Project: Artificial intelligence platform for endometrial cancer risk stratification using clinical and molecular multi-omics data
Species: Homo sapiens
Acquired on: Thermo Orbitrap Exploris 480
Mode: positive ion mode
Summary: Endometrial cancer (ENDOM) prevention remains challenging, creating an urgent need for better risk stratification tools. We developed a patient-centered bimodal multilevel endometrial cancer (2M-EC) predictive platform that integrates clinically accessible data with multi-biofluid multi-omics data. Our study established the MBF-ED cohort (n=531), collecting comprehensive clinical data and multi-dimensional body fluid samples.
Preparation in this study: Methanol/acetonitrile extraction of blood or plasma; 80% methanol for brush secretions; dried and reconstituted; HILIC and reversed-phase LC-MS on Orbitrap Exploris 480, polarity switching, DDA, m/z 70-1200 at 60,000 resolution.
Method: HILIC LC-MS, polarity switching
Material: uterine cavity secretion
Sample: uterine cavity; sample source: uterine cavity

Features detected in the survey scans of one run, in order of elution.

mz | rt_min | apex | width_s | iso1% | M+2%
810.997 | 4.02 | 6.9e5 | 7 | 64 | -
309.082 | 4.02 | 5.7e5 | 6 | - | -
265.119 | 4.03 | 4.4e6 | 6 | 15 | -
303.074 | 4.03 | 3.2e6 | 5 | 13 | -
130.050 | 4.03 | 1.6e6 | 6 | - | -
129.066 | 4.03 | 5.7e5 | 9 | - | -
538.011 | 4.05 | 2.5e6 | 9 | 54 | -
84.044 | 4.05 | 9.6e5 | 7 | - | -
799.974 | 4.05 | 7.0e5 | 7 | - | -
265.105 | 4.05 | 6.4e5 | 20 | - | -
829.975 | 4.06 | 3.1e6 | 6 | 64 | -
807.962 | 4.06 | 2.3e6 | 8 | 40 | -
822.433 | 4.06 | 1.0e6 | 6 | 40 | -
129.102 | 4.06 | 8.1e5 | 27 | - | -
663.266 | 4.06 | 7.3e5 | 7 | - | -
821.987 | 4.06 | 7.0e5 | 6 | 86 | -
177.991 | 4.06 | 5.9e5 | 7 | - | -
838.407 | 4.06 | 5.8e5 | 5 | 32 | -
148.039 | 4.06 | 4.9e5 | 27 | - | -
552.352 | 4.07 | 4.1e6 | 6 | 75 | -
330.228 | 4.07 | 7.3e5 | 8 | - | -
546.677 | 4.07 | 6.8e5 | 8 | 102 | -
833.010 | 4.07 | 5.4e5 | 5 | 74 | -
567.027 | 4.08 | 4.5e6 | 6 | 91 | -
851.988 | 4.08 | 2.7e6 | 6 | 87 | -
142.086 | 4.08 | 1.2e6 | 23 | - | -
174.039 | 4.08 | 1.1e6 | 7 | - | -
152.057 | 4.08 | 1.1e6 | 7 | - | -
561.352 | 4.08 | 9.3e5 | 7 | 61 | -
674.458 | 4.08 | 8.0e5 | 6 | 28 | -
259.075 | 4.08 | 7.4e5 | 7 | - | -
284.186 | 4.08 | 6.1e5 | 7 | - | -
574.004 | 4.08 | 5.0e5 | 7 | 108 | -
165.066 | 4.09 | 9.1e5 | 43 | - | -
135.003 | 4.09 | 7.7e5 | 25 | - | -
866.013 | 4.09 | 5.9e5 | 7 | 82 | -
85.084 | 4.09 | 4.9e5 | 50 | - | -
158.129 | 4.10 | 2.9e6 | 28 | 9 | -
874.002 | 4.10 | 2.3e6 | 7 | 83 | -
252.171 | 4.10 | 9.8e5 | 29 | - | -
